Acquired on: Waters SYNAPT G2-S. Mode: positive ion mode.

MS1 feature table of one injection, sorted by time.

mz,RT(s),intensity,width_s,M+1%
399.271,558,1.0e3,24,-
369.350,558,8.0e2,20,-
156.043,558,7.1e2,138,-
317.206,558,6.3e2,33,-
258.822,558,5.5e2,49,-
622.465,558,5.1e2,25,-
325.234,558,3.9e2,40,-
447.270,563,1.4e3,17,-
357.239,563,1.4e3,20,-
473.344,563,1.3e3,28,-
622.470,563,7.8e2,28,-
395.243,563,6.0e2,37,-
575.408,563,5.6e2,40,-
338.107,563,4.5e2,108,-
453.286,563,3.8e2,37,-
427.244,566,1.5e3,24,-
220.115,566,7.6e2,42,-
691.494,566,4.9e2,15,-
311.126,566,4.0e2,136,-
236.999,566,3.9e2,37,-
128.954,566,3.4e2,53,-
374.303,566,3.2e2,21,-
533.220,566,3.0e2,28,-
300.787,566,2.9e2,32,-
152.022,566,2.9e2,70,-
377.176,566,2.5e2,32,-
351.249,571,1.2e3,33,-
236.167,571,1.1e3,234,-
319.260,571,1.1e3,20,-
329.229,571,7.6e2,40,-
664.515,571,7.4e2,33,43
220.111,571,6.4e2,141,-
242.847,571,5.5e2,77,-
207.111,571,4.7e2,32,-
310.201,571,3.7e2,65,-
250.179,571,3.6e2,37,-
262.113,571,3.5e2,48,-
136.049,571,3.4e2,161,-
361.232,571,2.6e2,40,-
665.298,571,2.2e2,37,-
371.253,575,2.5e3,17,-
199.181,575,1.9e3,257,-
339.249,575,1.8e3,25,-
663.461,575,1.2e3,15,-
427.302,575,1.2e3,28,-
315.177,575,1.0e3,105,-
343.221,575,9.4e2,37,-
185.115,575,8.2e2,57,-
289.153,575,6.9e2,48,-
391.280,575,6.1e2,37,-
280.095,575,5.2e2,20,-
284.814,575,4.7e2,70,-
360.362,575,4.4e2,48,-
474.315,575,3.7e2,28,-
286.310,575,3.5e2,78,-
147.091,575,2.6e2,28,-
249.183,575,2.4e2,33,-
151.123,575,2.4e2,15,-
200.863,578,1.8e3,88,-
332.330,578,1.3e3,186,-
114.067,578,1.1e3,100,-
301.161,578,1.0e3,197,-
459.306,578,9.5e2,20,-
531.383,578,9.2e2,37,-
151.097,578,6.5e2,52,-
388.848,578,4.4e2,45,-
137.072,578,4.2e2,126,-
241.176,578,4.2e2,25,-
566.884,578,4.1e2,37,-
489.192,578,4.0e2,48,-
621.272,578,3.3e2,93,-
540.796,578,3.1e2,76,-
590.385,578,2.9e2,25,-
282.278,583,2.0e3,17,-
301.075,583,1.8e3,138,-
369.259,583,1.7e3,20,-
187.126,583,1.5e3,262,-
336.837,583,6.7e2,96,-
230.138,583,5.9e2,37,-
185.889,583,5.2e2,73,-
399.248,583,4.8e2,33,-
114.092,583,4.0e2,69,-
318.124,583,3.9e2,89,-
398.240,583,3.9e2,98,-
303.105,583,3.8e2,28,-
293.172,583,3.7e2,90,-
299.110,583,2.8e2,52,-
250.177,586,1.8e3,28,-
353.265,586,1.8e3,17,-
282.221,586,1.7e3,80,-
266.172,586,1.3e3,32,-
252.876,586,1.1e3,88,-
481.310,586,1.0e3,13,-
609.359,586,9.3e2,20,-
331.208,586,9.2e2,242,-
691.507,586,6.1e2,28,-
304.299,586,6.0e2,108,-
449.196,586,4.6e2,65,-
404.823,586,3.8e2,80,-
368.775,586,3.8e2,32,-
148.112,586,3.6e2,77,-
202.861,586,3.4e2,44,-
504.844,586,3.2e2,25,-
829.718,586,2.5e2,85,-
216.837,591,9.5e2,77,-
320.863,591,8.1e2,53,-
226.159,591,7.1e2,101,-
136.022,591,6.8e2,144,-
258.279,591,5.8e2,73,-
138.055,591,5.5e2,85,-
224.030,591,4.7e2,85,-
347.130,591,3.7e2,237,-
120.082,591,3.7e2,101,-
577.245,591,3.4e2,17,-
201.111,595,6.1e2,144,-
140.068,595,4.9e2,73,-
284.823,595,4.4e2,37,-
221.163,595,4.4e2,153,-
333.150,595,3.9e2,134,-
153.066,595,3.6e2,101,-
702.857,595,3.5e2,65,-
100.076,595,3.2e2,146,-
165.048,595,3.1e2,73,-
261.110,599,1.7e3,189,-
255.120,599,6.6e2,77,-
285.130,599,5.7e2,105,-
227.127,599,4.9e2,149,-
167.081,599,4.0e2,93,-
308.206,599,3.9e2,141,-
141.066,599,2.9e2,28,-
452.830,599,2.6e2,52,-
745.590,603,2.3e3,36,33
176.119,603,1.5e3,16,-
261.131,603,1.2e3,242,-
162.102,603,1.0e3,20,-
771.606,603,1.0e3,40,-
762.570,603,9.7e2,36,-
787.580,603,9.6e2,45,-
377.208,603,9.0e2,16,-
148.087,603,8.6e2,61,-
350.253,603,6.9e2,136,-
481.290,603,6.0e2,20,-
465.313,603,5.1e2,45,-
302.078,603,5.0e2,136,-
845.702,603,4.7e2,76,-
172.153,603,4.3e2,100,-
801.687,603,4.2e2,36,-
154.098,603,3.7e2,124,-
251.126,603,3.5e2,165,-
733.539,603,3.5e2,53,-
214.112,603,3.2e2,40,-
184.113,603,3.0e2,33,-
150.089,603,2.3e2,23,-
317.120,606,2.2e3,253,-
268.850,606,8.6e2,96,-
166.098,606,7.2e2,77,-
151.087,606,4.8e2,208,-
104.071,606,4.1e2,125,-
287.147,606,4.0e2,33,-
126.078,606,3.6e2,129,-
232.170,606,3.3e2,40,-
356.190,606,3.0e2,28,-
292.073,606,2.7e2,28,-
385.234,611,2.4e3,15,-
761.561,611,1.2e3,43,-
375.213,611,1.1e3,165,-
189.113,611,5.4e2,129,-
273.132,611,3.9e2,53,-
719.518,611,3.3e2,28,-
221.114,611,3.1e2,25,-
190.135,611,2.5e2,23,-
448.887,611,2.0e2,32,-
339.287,615,2.3e3,23,-
495.339,615,1.9e3,12,-
284.294,615,1.1e3,53,-
230.143,615,1.1e3,116,-
239.089,615,7.4e2,165,-
289.125,615,6.7e2,141,-
305.156,615,4.7e2,56,-
152.063,615,3.9e2,64,-
163.123,615,3.8e2,141,-
353.209,615,3.6e2,35,-
134.097,615,3.3e2,88,-
269.209,615,2.7e2,52,-
172.112,615,2.4e2,45,-
343.131,619,1.0e3,43,-
183.095,619,3.2e2,36,-
141.102,619,2.7e2,60,-
177.139,619,2.2e2,28,-
316.180,619,2.0e2,43,-
327.100,623,1.6e3,23,-
361.146,623,1.4e3,126,-
349.270,623,6.4e2,36,-
447.099,623,5.4e2,20,-
379.111,623,5.2e2,23,-
359.105,623,4.6e2,48,-
343.074,623,4.5e2,20,-
124.076,623,3.8e2,69,-
445.167,623,3.1e2,45,-
272.151,623,2.8e2,28,-
524.358,628,1.5e3,12,-
213.146,628,1.2e3,250,-
229.068,628,5.2e2,72,-
373.220,628,5.0e2,113,-
313.162,628,4.3e2,249,-
333.334,628,3.5e2,168,-
199.095,628,3.4e2,109,-
270.978,628,3.3e2,68,-
299.183,628,3.2e2,20,-
231.144,628,3.1e2,61,-
188.118,628,3.0e2,33,-
126.087,628,2.7e2,61,-
274.097,628,2.5e2,56,-
178.134,631,5.4e2,197,-
231.123,631,5.3e2,105,-
289.154,631,4.7e2,136,-
207.111,631,4.2e2,36,-
352.102,631,4.1e2,149,-
388.852,631,2.8e2,25,-
203.129,631,2.7e2,61,-
426.827,631,2.6e2,45,-
111.092,634,9.8e2,177,-
135.003,634,7.2e2,237,-
245.136,634,5.6e2,141,-
360.361,634,4.9e2,73,-
221.076,634,3.1e2,104,-
181.096,634,2.5e2,56,-
705.500,634,2.3e2,28,-
273.094,639,1.6e3,253,-
214.252,639,3.0e2,28,-
245.116,639,2.5e2,33,-
550.901,643,1.7e3,12,-
343.172,643,4.2e2,100,-
356.191,643,3.2e2,25,-
138.092,643,3.2e2,188,-
197.129,643,2.7e2,33,-
692.832,643,2.6e2,40,-
113.071,643,2.3e2,25,-
634.869,643,2.3e2,20,-
255.059,643,1.9e2,16,-
179.064,647,1.7e3,242,-
180.113,647,5.1e2,40,-
350.265,647,5.1e2,32,-
135.092,647,3.7e2,208,-
200.183,647,2.6e2,20,-
598.838,651,4.0e2,35,-
299.111,651,3.1e2,40,-
520.818,651,3.0e2,20,-
163.087,651,2.6e2,28,-
831.681,651,2.3e2,16,-
606.780,651,2.1e2,28,-
472.814,651,2.1e2,40,-
702.861,656,5.1e2,20,-
168.114,656,3.6e2,132,-
277.103,656,3.1e2,44,-
165.049,656,2.6e2,28,-
705.129,659,1.4e3,12,-
230.248,659,1.3e3,242,-
650.846,659,6.7e2,124,-
712.232,659,5.7e2,23,-
285.203,659,5.5e2,134,-
165.139,659,4.5e2,68,-
149.108,659,4.3e2,208,-
787.595,659,3.6e2,25,-
293.175,659,3.5e2,28,-
144.102,659,3.0e2,76,-
640.815,659,2.8e2,41,-
231.100,659,2.5e2,28,-
427.209,663,5.1e2,28,-
789.628,663,4.0e2,48,-
147.092,663,3.8e2,101,-
249.048,663,2.9e2,120,-
401.142,663,2.6e2,28,-
377.204,663,2.2e2,33,-
243.120,667,1.0e3,238,-
153.103,667,5.8e2,51,-
520.816,667,4.0e2,64,-
359.203,667,3.8e2,160,-
171.063,667,3.6e2,21,-
164.108,667,2.9e2,56,-
624.845,667,2.6e2,28,-
382.314,671,4.3e2,210,-
634.875,671,4.1e2,79,-
179.118,671,3.9e2,93,-
167.078,671,3.6e2,40,-
202.134,671,3.4e2,48,-
691.490,671,3.2e2,36,-
399.249,671,3.2e2,53,-
241.105,671,2.7e2,32,-
631.110,675,2.2e3,13,-
201.073,675,1.3e3,202,-
611.418,675,1.1e3,16,-
718.834,675,5.1e2,104,-
293.172,675,4.5e2,81,-
310.203,675,2.0e2,48,-
758.217,679,1.5e3,25,-
245.101,679,9.4e2,40,-
164.118,679,6.0e2,149,-
329.193,679,5.1e2,116,-
287.145,679,3.8e2,81,-
259.152,679,3.2e2,69,-
162.113,679,3.0e2,88,-
153.069,679,2.9e2,25,-
130.159,679,2.9e2,40,-
435.166,679,2.3e2,76,-
191.092,679,2.0e2,32,-
759.216,684,1.2e3,25,41
233.078,684,9.9e2,169,-
719.519,684,4.7e2,64,-
832.231,684,3.3e2,40,-
256.263,684,3.2e2,116,-
488.870,684,3.1e2,140,-
231.251,684,2.8e2,28,-
161.019,684,2.6e2,48,-
779.149,687,5.5e2,28,48
530.841,687,4.7e2,35,-
270.976,687,3.5e2,28,-
353.209,687,2.7e2,84,-
200.183,687,2.5e2,23,-
207.111,687,2.3e2,36,-
299.107,687,2.0e2,28,-
150.103,691,1.0e3,233,-
759.222,691,7.3e2,20,-
303.105,691,5.9e2,97,-
734.808,691,3.7e2,120,-
336.129,691,3.3e2,104,-
204.124,691,3.3e2,68,-
156.080,691,3.1e2,137,-
163.086,691,2.8e2,28,-
829.724,691,2.7e2,36,-
155.118,691,2.7e2,36,-
338.108,691,2.6e2,40,-
159.100,691,2.6e2,40,-
216.128,695,7.8e2,48,-
637.963,695,6.2e2,28,-
258.277,695,5.6e2,23,-
650.851,695,5.3e2,28,-
191.129,695,4.6e2,185,-
165.102,695,4.3e2,177,-
718.840,695,4.2e2,32,-
292.072,695,3.9e2,97,-
335.219,695,3.4e2,44,-
776.795,695,2.9e2,40,-
803.647,695,2.5e2,28,-
422.881,695,2.5e2,61,-
192.138,695,2.5e2,40,-
179.129,695,2.3e2,28,-
279.155,695,2.0e2,36,-
813.598,699,6.1e2,28,-
572.833,699,3.3e2,124,-
282.279,699,3.2e2,35,-
818.671,699,2.3e2,25,-
469.328,704,1.0e3,21,-
485.302,704,8.1e2,36,-
366.142,704,4.0e2,28,-
846.705,704,3.1e2,25,-
312.165,704,2.9e2,31,-
181.134,704,2.6e2,56,-
262.113,704,2.5e2,81,-
797.621,704,2.2e2,32,-
121.076,704,1.9e2,23,-
257.136,707,1.4e3,245,-
771.605,707,6.0e2,33,76
188.118,707,4.7e2,63,-
386.842,707,3.5e2,84,-
255.059,707,3.2e2,33,-
720.524,707,2.2e2,36,-
171.119,707,2.1e2,28,-
245.099,712,1.1e3,257,-
367.151,712,6.8e2,20,-
285.201,712,5.9e2,28,-
274.873,712,5.6e2,120,-
187.093,712,4.0e2,76,-
449.201,712,3.5e2,25,-
158.154,712,3.4e2,48,-
120.081,712,3.2e2,88,-
588.804,712,2.7e2,33,-
682.791,712,2.5e2,64,-
787.582,715,1.3e3,31,52
232.168,715,4.1e2,44,-
669.459,715,3.5e2,20,-
733.535,715,3.5e2,84,-
762.563,715,3.4e2,92,-
376.216,715,3.3e2,40,-
241.177,715,3.2e2,165,-
677.479,715,3.1e2,84,-
318.124,715,2.8e2,56,-
614.806,715,2.1e2,23,-
139.098,719,6.0e2,200,-
139.088,719,3.5e2,44,-
221.074,719,3.1e2,79,-
354.893,719,2.5e2,36,-
405.171,723,8.9e2,48,-
221.164,723,4.4e2,56,-
183.095,723,4.0e2,136,-
141.103,723,3.0e2,56,-
380.900,723,2.9e2,77,-
219.124,723,2.6e2,48,-
338.340,723,2.3e2,44,-
191.117,723,2.0e2,48,-
